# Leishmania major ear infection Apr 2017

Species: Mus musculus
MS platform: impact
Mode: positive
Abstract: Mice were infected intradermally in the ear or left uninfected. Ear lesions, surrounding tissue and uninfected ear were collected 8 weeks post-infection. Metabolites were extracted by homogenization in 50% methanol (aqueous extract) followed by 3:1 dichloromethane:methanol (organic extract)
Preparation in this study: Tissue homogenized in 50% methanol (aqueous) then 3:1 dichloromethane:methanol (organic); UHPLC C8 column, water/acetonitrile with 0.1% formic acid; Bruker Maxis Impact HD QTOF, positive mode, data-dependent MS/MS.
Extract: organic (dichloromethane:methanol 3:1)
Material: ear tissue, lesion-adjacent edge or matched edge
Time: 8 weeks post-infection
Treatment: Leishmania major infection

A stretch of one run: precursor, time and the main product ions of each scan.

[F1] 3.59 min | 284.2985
74.9429   5, 79.0624   12, 81.0773   7, 83.0938   6, 88.0808   27, 93.0715   11, 93.9620   5, 94.0811   6, 95.0909   15, 102.0968   8, 111.1230   11, 112.9921   9, 117.9431   7, 125.0160   10, 135.0612   8, 136.9385   26, 138.9399   8, 139.1129   8, 144.1464   8, 147.0036   11, 166.9959   7, 172.9563   8, 173.9297   5, 190.9624   6, 210.9408   6, 210.9687   11, 217.0334   5, 221.9004   6, 228.9861   7, 230.8674   9, 238.8877   10, 248.9102   8, 256.8598   10, 261.1248   5, 268.2698   5, 284.2991   100

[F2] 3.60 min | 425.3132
79.0617   28, 84.9680   27, 86.1041   100, 86.9592   22, 95.0581   15, 95.0924   20, 96.0909   19, 104.1156   16, 116.9957   26, 118.9321   34, 125.0068   43, 136.9346   42, 141.0249   16, 143.0070   15, 154.9462   56, 157.0184   20, 162.9514   38, 172.9571   95, 173.1332   15, 180.9622   50, 184.0789   39, 190.9656   93, 198.0099   15, 198.9751   79, 216.9453   26, 216.9781   67, 264.2719   67, 293.1359   16, 293.6808   18, 313.2049   30, 331.2151   15, 393.3265   18, 416.2991   24, 423.2896   17, 423.3225   32, 425.3127   19

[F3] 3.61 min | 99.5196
74.9443   26, 77.0265   6, 79.0239   13, 80.9764   8, 86.0049   8, 86.0264   9, 88.0114   27, 89.0129   7, 92.9533   3, 97.0160   100, 97.1286   5, 98.0100   13

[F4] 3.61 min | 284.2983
79.0632   7, 81.0771   20, 84.9696   11, 92.9553   13, 99.9905   10, 109.1096   6, 115.9614   10, 116.1125   11, 119.0685   9, 121.1064   6, 128.9942   7, 130.1286   7, 131.0056   7, 137.9649   11, 142.1689   12, 154.9493   20, 159.1185   6, 162.9353   10, 166.9107   9, 172.9582   13, 176.9000   12, 181.1102   10, 184.9949   8, 190.9668   57, 192.9160   11, 205.2053   15, 208.9792   9, 228.9337   6, 230.9402   8, 245.0793   9, 246.9722   10, 246.9891   10, 247.2459   9, 247.9053   10, 269.9254   7, 284.2977   100

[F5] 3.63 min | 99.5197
79.0091   16, 79.0249   9, 88.0118   48, 92.9511   13, 97.0163   100, 97.0358   21, 98.0145   44

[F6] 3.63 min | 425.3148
79.0632   12, 80.0627   18, 81.0779   33, 86.1041   81, 95.0958   15, 104.1138   50, 105.0526   12, 109.1099   12, 110.0744   12, 118.9268   24, 125.0050   20, 136.9364   66, 137.0461   12, 154.9476   38, 162.9541   12, 163.0232   16, 172.9568   78, 180.9596   54, 184.0772   51, 190.9685   51, 198.9713   59, 216.9824   100, 258.0489   24, 264.2695   13, 265.2553   14, 265.2809   26, 294.2043   12, 314.2209   14, 331.2110   21, 337.2113   16, 343.1889   18, 370.2343   15, 406.3902   19, 416.3054   23, 423.3515   17, 425.3145   36

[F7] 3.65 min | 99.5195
74.9439   11, 87.0487   20, 88.0117   61, 89.0068   9, 93.0089   22, 97.0173   100

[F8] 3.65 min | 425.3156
79.0620   19, 86.1042   100, 91.0595   19, 104.1116   23, 118.9226   19, 125.0061   47, 130.8404   18, 136.9368   59, 154.9472   37, 158.0399   25, 162.9532   19, 163.0223   19, 172.9546   73, 173.9213   15, 180.9620   56, 181.8840   15, 182.9617   30, 184.0783   70, 185.0827   21, 190.9649   93, 191.0104   15, 192.9993   15, 198.8964   17, 198.9725   58, 216.9818   63, 245.8925   17, 258.0470   22, 264.2751   59, 331.2132   28, 340.2291   19, 343.2059   23, 359.8363   19, 361.2210   15, 406.2974   20, 408.3075   16, 416.3067   30

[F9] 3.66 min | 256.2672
74.9460   19, 81.0796   9, 83.0797   9, 84.0875   31, 85.0314   11, 109.0699   9, 110.9836   11, 118.9903   14, 132.0929   6, 150.9586   5, 163.9703   9, 166.9569   7, 183.1193   4, 186.9185   7, 188.0889   7, 192.9107   9, 194.9592   9, 210.8858   8, 227.0429   6, 227.1255   5, 230.8781   7, 231.9204   8, 233.9413   10, 234.9404   8, 239.2439   9, 241.1711   10, 248.9510   13, 252.9546   22, 256.2651   100

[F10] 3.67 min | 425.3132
79.0632   18, 81.0770   27, 84.9678   16, 86.1036   46, 95.0870   12, 98.9917   20, 104.1144   33, 106.0752   20, 118.9272   22, 125.0067   12, 136.9379   46, 154.9483   84, 162.9507   36, 163.0127   12, 166.0217   12, 166.0747   13, 172.9554   37, 180.9614   82, 184.0807   36, 190.9667   28, 198.9708   94, 207.0797   12, 214.9583   12, 216.9818   100, 217.9841   13, 228.9926   14, 240.0366   21, 254.1553   13, 258.0434   18, 264.2734   43, 313.2092   19, 331.2239   11, 343.1948   12, 416.3050   16, 416.8055   17, 425.3131   12

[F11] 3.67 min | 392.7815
86.0897   17, 86.1054   43, 98.9903   39, 104.1136   34, 111.9957   17, 113.0013   16, 113.8542   15, 118.9239   15, 121.9614   19, 133.0040   18, 136.9364   43, 146.9839   18, 147.0065   15, 154.9466   46, 158.0423   16, 162.9485   38, 172.9576   100, 184.0815   30, 190.9090   19, 190.9668   72, 198.9732   29, 200.0218   19, 200.9954   20, 216.9825   72, 233.1104   15, 252.9057   16, 255.0575   15, 260.1561   21, 280.0814   15, 313.2122   23, 317.0150   17, 327.0199   16, 337.1979   20, 339.2285   52, 359.2436   19, 369.8864   17

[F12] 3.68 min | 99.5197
74.9460   9, 75.9520   4, 86.0100   11, 89.0074   13, 92.9568   5, 95.9576   6, 97.0161   100, 98.0129   46

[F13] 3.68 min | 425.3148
75.0524   7, 79.0656   7, 81.0766   8, 86.1039   100, 91.0593   12, 95.0920   12, 97.9739   7, 102.9768   10, 104.1137   30, 111.1015   7, 125.0066   9, 136.0842   8, 136.9360   44, 154.9486   31, 162.9435   8, 163.0227   8, 165.0064   7, 172.9599   29, 180.9615   56, 182.0073   7, 190.9684   43, 193.0249   8, 198.9738   55, 199.0313   9, 210.9764   11, 216.9830   58, 221.9899   7, 240.0330   8, 264.2699   42, 294.0053   8, 331.2192   9, 337.1903   8, 370.1553   7, 372.3690   8, 416.8182   21, 425.3140   17

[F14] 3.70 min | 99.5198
74.9454   6, 76.9369   7, 79.0266   9, 88.0109   35, 88.0321   8, 89.0089   28, 92.9548   15, 96.9360   11, 97.0166   100, 98.0133   17

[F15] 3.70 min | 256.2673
74.9409   7, 78.0158   7, 83.0933   12, 84.0882   25, 91.0603   8, 95.0567   7, 95.0944   4, 97.1045   5, 133.9831   8, 136.9378   7, 173.0232   9, 176.9444   15, 190.9658   9, 194.9014   7, 194.9515   9, 203.8502   4, 203.8809   10, 210.2335   7, 210.8866   6, 230.9273   5, 232.9385   5, 234.9581   6, 238.2612   4, 243.0864   6, 250.9590   5, 256.2684   100

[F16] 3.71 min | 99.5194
74.9464   11, 88.0116   36, 88.0301   8, 90.0084   6, 92.9535   18, 96.9074   4, 97.0173   100, 98.0154   20

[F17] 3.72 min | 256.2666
79.0597   11, 83.0921   19, 84.0865   45, 84.9602   6, 92.9544   8, 98.0760   7, 102.9503   9, 108.9655   12, 109.1072   6, 110.1033   9, 118.9236   7, 119.0853   10, 130.0821   10, 130.9369   8, 146.9984   10, 166.9162   7, 169.1910   11, 174.9018   7, 180.9366   6, 192.9638   7, 193.9150   9, 201.9294   8, 211.9191   9, 222.8728   11, 228.9186   15, 234.9330   11, 234.9536   10, 238.2612   12, 246.9038   6, 248.9897   7, 252.9498   39, 256.2671   100

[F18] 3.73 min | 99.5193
74.9396   29, 79.0012   21, 86.0244   19, 88.0131   70, 89.0099   23, 97.0159   100, 98.0141   43

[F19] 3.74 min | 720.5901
86.1036   31, 104.1133   4, 125.0054   22, 184.0778   100, 185.0809   6, 720.5887   4

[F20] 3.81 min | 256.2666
74.9448   12, 81.0795   17, 84.9650   13, 90.0697   11, 115.9726   12, 127.9733   12, 134.9965   10, 149.0093   6, 152.9598   11, 190.9690   8, 220.8596   12, 226.9058   5, 228.9000   12, 231.9096   9, 233.9063   9, 234.9338   11, 235.9321   8, 252.9541   12, 256.2667   100

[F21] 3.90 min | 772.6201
86.1038   22, 125.0065   13, 184.0778   100, 185.0799   3

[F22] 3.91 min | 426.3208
81.0772   24, 83.0929   11, 86.1036   45, 96.0879   15, 98.9918   10, 104.1144   19, 118.9247   15, 125.0077   24, 136.9382   19, 139.0400   12, 141.0776   10, 154.9454   33, 162.9505   35, 163.0186   11, 172.9593   58, 180.0182   10, 180.9270   9, 180.9631   64, 184.0775   37, 185.1158   8, 190.9683   77, 198.9735   100, 205.0200   11, 211.0681   9, 214.9704   10, 216.9837   53, 240.0332   19, 262.2553   9, 264.2737   41, 265.2842   11, 339.2316   12, 365.1512   9, 415.2709   9, 416.3109   12, 417.3210   12, 426.3183   20

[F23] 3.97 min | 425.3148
79.0659   12, 81.0780   35, 86.1036   65, 91.0612   14, 95.0915   13, 102.9309   13, 104.1118   30, 126.9725   12, 134.9751   13, 134.9972   22, 136.9373   45, 149.0101   14, 154.9443   47, 155.0180   17, 162.9534   44, 170.0575   12, 172.9562   64, 180.9617   66, 184.0796   29, 189.0123   15, 190.9670   30, 198.9720   100, 199.9741   20, 216.0190   14, 216.9825   92, 258.0363   16, 259.0433   14, 264.2678   13, 346.2079   14, 361.1211   14, 385.2292   14, 388.7647   14, 409.8244   14, 416.3090   23, 417.3141   18, 425.3128   24

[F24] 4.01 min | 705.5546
86.1039   25, 87.1060   2, 104.1138   2, 125.0057   19, 184.0779   100, 185.0815   6, 705.5573   2

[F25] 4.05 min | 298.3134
84.9639   11, 136.9387   9, 140.9276   10, 143.0105   10, 154.9470   13, 156.9740   12, 172.9561   20, 178.9375   10, 184.1174   8, 190.9262   12, 202.0064   13, 203.0678   18, 211.0808   9, 214.9146   7, 222.9445   14, 225.9489   12, 226.1806   11, 229.9342   11, 230.9715   8, 233.9410   15, 256.1197   6, 256.2636   25, 256.8364   5, 257.2710   7, 298.3122   100

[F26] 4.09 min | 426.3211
79.0619   15, 81.0635   10, 86.1046   100, 90.9866   11, 104.1142   28, 105.0518   10, 118.9288   45, 118.9886   9, 125.0048   16, 136.9366   42, 154.9448   59, 172.9568   72, 174.9739   10, 180.9623   71, 184.0837   22, 185.0823   18, 190.9662   36, 198.9729   58, 202.9494   9, 212.9515   9, 216.9802   100, 220.9704   10, 231.0939   16, 232.0212   9, 236.0702   10, 247.0506   10, 258.0381   15, 264.2694   11, 265.2817   12, 306.9211   10, 337.2114   10, 343.1931   11, 408.8094   10, 416.3081   16, 417.3266   19, 417.7859   10

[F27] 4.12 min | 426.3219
81.0810   18, 86.1028   49, 91.0612   13, 93.0755   20, 97.0919   12, 104.1138   35, 118.9284   14, 125.0047   16, 136.9375   48, 148.0355   12, 154.9462   62, 162.9556   29, 172.9606   61, 174.9745   14, 180.9624   100, 184.0772   42, 190.9669   71, 198.9725   78, 201.0539   12, 216.9830   81, 234.9923   13, 258.0419   22, 264.2658   19, 264.9214   12, 276.9230   12, 284.8861   15, 285.6901   23, 319.1930   13, 337.1670   14, 341.2525   13, 384.2675   12, 415.8605   14, 416.3209   22, 416.8196   14, 418.8417   15, 426.3273   39

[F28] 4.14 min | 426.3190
79.0626   19, 81.0786   24, 82.0725   14, 86.1052   52, 92.0231   12, 93.0796   11, 97.1097   16, 104.1139   16, 118.9263   48, 136.9350   39, 148.0466   12, 154.9466   44, 162.9515   82, 170.1186   11, 172.9556   24, 175.0017   16, 180.9630   45, 184.0784   33, 190.9685   66, 198.9722   100, 206.0187   13, 206.0795   18, 216.9805   66, 231.0538   12, 258.0452   14, 264.2747   47, 265.2730   26, 285.1889   11, 347.8809   11, 357.2263   14, 361.2063   13, 395.7684   20, 405.8040   13, 416.8234   17, 417.3190   25, 417.8154   18

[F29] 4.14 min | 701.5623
86.1035   23, 104.1143   3, 125.0061   20, 184.0777   100, 185.0808   5

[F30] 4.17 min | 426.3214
79.0630   10, 81.0785   23, 82.0732   10, 86.1046   26, 95.0941   10, 98.9910   7, 102.9312   9, 104.1120   13, 118.9272   13, 125.0059   12, 136.9375   36, 154.9484   21, 162.9456   9, 172.9576   41, 180.9611   28, 183.0454   5, 184.0779   9, 190.9673   28, 198.9722   33, 199.9798   5, 205.1757   5, 208.9862   6, 216.9831   100, 218.9855   5, 224.0628   5, 257.1147   6, 258.0497   12, 262.2681   5, 264.2700   7, 265.2800   6, 306.1999   5, 339.2176   6, 416.3054   6, 417.3165   9, 420.3139   7, 426.3186   7

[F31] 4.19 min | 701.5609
86.1043   23, 104.1144   5, 125.0057   20, 184.0780   100, 185.0813   6

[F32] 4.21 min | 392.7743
86.1040   60, 98.9902   30, 104.1159   31, 118.9313   22, 125.0058   20, 136.9378   75, 154.9467   42, 158.9772   18, 160.0503   17, 162.9534   37, 172.9587   57, 180.9611   59, 184.0800   61, 190.9729   76, 194.9623   17, 198.9718   62, 203.0699   15, 208.9726   12, 216.9823   59, 234.9904   20, 238.0770   12, 240.0358   14, 243.0832   13, 245.1485   12, 245.2608   18, 250.2533   100, 251.2593   22, 252.1422   27, 258.0499   20, 286.1479   14, 331.2196   30, 333.2691   14, 339.2293   14, 362.7740   12, 370.9878   15, 372.2508   22

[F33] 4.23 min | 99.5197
74.9391   5, 79.0080   19, 88.0128   53, 89.0108   7, 92.9558   18, 96.9939   9, 97.0170   100, 98.0186   16

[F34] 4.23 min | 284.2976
80.0689   10, 84.0905   9, 88.0463   8, 91.0580   13, 112.1168   9, 116.9803   11, 118.9220   11, 119.0879   5, 136.9416   12, 138.1348   9, 143.0067   10, 145.0255   16, 154.9448   11, 165.1263   8, 174.1452   7, 174.9695   6, 179.0426   10, 182.0638   7, 183.0366   6, 185.0949   8, 202.9369   12, 207.1211   13, 210.9195   8, 215.8811   6, 227.0750   6, 228.9016   5, 230.9102   8, 242.2877   7, 242.9020   15, 246.9920   10, 252.9739   12, 257.2583   6, 258.0818   12, 280.6925   8, 284.2993   100

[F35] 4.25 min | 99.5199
87.9470   8, 88.0120   48, 88.0761   19, 88.1195   4, 97.0173   100

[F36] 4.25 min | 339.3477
79.0612   59, 81.0785   52, 83.0928   100, 85.1112   11, 86.0683   12, 88.0816   11, 93.0765   32, 95.0933   17, 97.0707   17, 97.1084   13, 100.0825   13, 107.0088   9, 107.0898   14, 110.1076   9, 114.0976   13, 121.1038   8, 121.9250   9, 135.1230   15, 136.9215   8, 150.1484   9, 163.1507   8, 172.9554   11, 191.1788   13, 192.9454   8, 195.0161   9, 216.1287   10, 221.2510   12, 231.8037   9, 240.2405   15, 246.9298   8, 254.2484   11, 279.2710   8, 296.2938   11, 303.3049   10, 304.3071   11, 339.3476   12

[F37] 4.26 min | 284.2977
81.0782   8, 84.0924   21, 84.9676   5, 92.0782   6, 92.9529   5, 96.0893   6, 97.0960   6, 110.1060   5, 112.1191   6, 115.0121   4, 115.9729   6, 116.0055   7, 117.8355   4, 133.9796   6, 134.9794   4, 136.9364   7, 139.0077   4, 151.0504   4, 154.9489   6, 172.9605   6, 192.9696   7, 210.8858   9, 221.0518   5, 221.1599   6, 240.0541   9, 240.9077   4, 244.9180   5, 246.9952   6, 251.9116   5, 256.8899   5, 257.1069   4, 263.8900   4, 266.2855   4, 268.2660   6, 279.9095   5, 284.2968   100

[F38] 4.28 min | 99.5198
74.9436   4, 88.0121   28, 88.0314   19, 89.0094   7, 97.0168   100, 98.0135   20

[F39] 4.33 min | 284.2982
79.0619   6, 83.0953   8, 84.0877   24, 92.9521   6, 97.0956   6, 109.1077   7, 126.1343   17, 126.9762   9, 137.0004   5, 137.0197   9, 142.1618   4, 154.9344   6, 158.9320   6, 166.9264   8, 172.9597   14, 182.9654   6, 190.9640   23, 220.8725   6, 228.9864   7, 230.1749   8, 233.9058   9, 239.8853   6, 243.8815   5, 246.9178   7, 251.1255   9, 253.8666   4, 269.9107   9, 284.2971   100

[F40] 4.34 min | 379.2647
79.0629   18, 81.0770   11, 82.0729   15, 86.1031   15, 93.0802   16, 104.1130   24, 107.0920   13, 121.1077   12, 125.0037   19, 154.9479   41, 159.0547   13, 162.9535   18, 166.0634   11, 174.0441   14, 176.0502   11, 177.9959   12, 180.9640   73, 185.9640   11, 190.9663   64, 198.9724   100, 208.2113   12, 210.0131   21, 214.9686   14, 215.0312   15, 216.9842   43, 222.0815   18, 246.9594   12, 252.9679   11, 261.1507   11, 263.1414   11, 313.2059   12, 314.8888   13, 336.8654   15, 339.2256   15, 366.7659   14, 370.2579   13
